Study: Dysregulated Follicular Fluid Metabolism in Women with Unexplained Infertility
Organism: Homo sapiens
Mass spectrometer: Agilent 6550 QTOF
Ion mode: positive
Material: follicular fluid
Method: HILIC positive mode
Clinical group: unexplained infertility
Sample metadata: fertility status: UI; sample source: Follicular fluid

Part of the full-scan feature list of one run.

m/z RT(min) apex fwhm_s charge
363.2022 7.30 2.8e3 21 -
696.4039 7.30 2.7e3 14 -
450.2333 7.30 2.7e3 21 -
362.1700 7.30 2.7e3 21 -
448.2551 7.30 2.6e3 21 -
436.2530 7.30 2.6e3 21 -
419.1914 7.30 2.6e3 21 -
462.2331 7.30 2.6e3 21 -
493.2765 7.30 2.5e3 21 -
451.2203 7.30 2.5e3 21 -
157.1421 7.30 2.5e3 15 -
637.3653 7.30 2.5e3 18 -
492.2447 7.30 2.4e3 21 -
507.2909 7.30 2.3e3 21 -
309.1792 7.30 2.3e3 17 -
153.0646 7.30 2.3e3 21 -
596.3398 7.30 2.2e3 21 -
426.2686 7.30 2.2e3 18 -
608.3398 7.30 2.2e3 21 -
623.3797 7.30 2.2e3 18 -
594.3249 7.30 2.2e3 18 -
228.1796 7.30 2.1e3 18 -
682.4199 7.30 2.0e3 14 -
409.2419 7.30 1.8e3 21 -
814.6232 7.30 1.8e3 14 -
384.2299 7.30 1.8e3 21 -
396.2306 7.30 1.7e3 14 -
438.2367 7.30 1.7e3 18 -
578.3279 7.30 1.7e3 21 -
510.2572 7.30 1.7e3 18 -
392.2000 7.30 1.6e3 21 -
478.2287 7.30 1.6e3 15 -
479.2918 7.30 1.5e3 15 -
439.2656 7.30 1.3e3 15 -
307.1645 7.30 1.2e3 14 -
554.3278 7.35 5.8e3 18 1
412.2542 7.35 5.7e3 21 1
341.2185 7.35 3.4e3 18 -
597.3673 7.35 3.3e3 18 -
509.3050 7.35 3.2e3 21 1
668.4046 7.35 3.0e3 14 -
538.3267 7.35 2.7e3 14 -
526.3289 7.35 2.7e3 14 -
639.3804 7.35 2.6e3 18 -
512.2894 7.35 2.3e3 21 -
453.2510 7.35 1.9e3 21 -
536.3146 7.35 1.9e3 18 -
651.3798 7.35 1.9e3 18 -
535.2860 7.35 1.8e3 21 -
653.3668 7.35 1.8e3 18 -
519.2930 7.35 1.7e3 18 -
170.0596 7.42 7.3e3 18 -
187.1060 7.42 3.8e3 18 -
462.2694 7.42 1.4e3 18 -
339.2015 7.48 5.5e3 10 -
349.0819 7.48 4.5e3 10 -
323.1777 7.48 3.0e3 21 -
964.3845 7.62 5.6e3 11 2
965.8849 7.62 2.7e3 9 -
954.8957 7.64 4.5e3 9 -
726.2810 7.67 3.0e3 9 -
607.2339 7.67 2.5e3 9 -
907.8994 7.67 2.0e3 9 -
488.1853 7.71 2.1e3 13 -
166.0516 7.77 7.8e3 28 -
164.0354 7.77 5.8e3 15 -
143.1160 7.77 4.5e3 18 -
407.2336 7.77 4.4e3 11 -
755.2500 7.77 3.3e3 22 -
754.2540 7.77 3.2e3 22 -
141.1371 7.77 2.1e3 21 -
847.3713 7.83 7.7e3 17 1
440.2488 7.83 5.9e3 17 -
399.2222 7.83 5.5e3 14 -
299.0402 7.83 5.5e3 13 -
203.1476 7.83 4.4e3 17 -
427.2269 7.83 4.3e3 13 -
189.1563 7.83 4.3e3 21 -
452.2489 7.83 3.7e3 17 -
483.2908 7.83 3.4e3 13 -
575.2655 7.83 3.3e3 13 -
461.1696 7.83 2.8e3 13 -
379.1971 7.83 2.5e3 24 -
495.2878 7.83 2.4e3 13 -
424.2538 7.83 2.3e3 17 -
312.1918 7.83 2.3e3 17 -
523.2852 7.83 2.1e3 17 -
509.3055 7.83 2.1e3 13 -
326.1203 7.88 7.1e3 33 -
663.1016 7.88 6.3e3 10 -
344.1304 7.88 6.0e3 33 -
339.2017 7.88 5.7e3 17 -
320.1600 7.88 5.6e3 28 -
209.0918 7.88 5.3e3 24 -
324.1911 7.88 4.7e3 21 -
397.2069 7.88 4.5e3 21 -
255.1340 7.88 4.3e3 40 -
511.2855 7.88 4.0e3 13 -
161.1269 7.88 3.8e3 17 -
395.2274 7.88 3.8e3 21 -
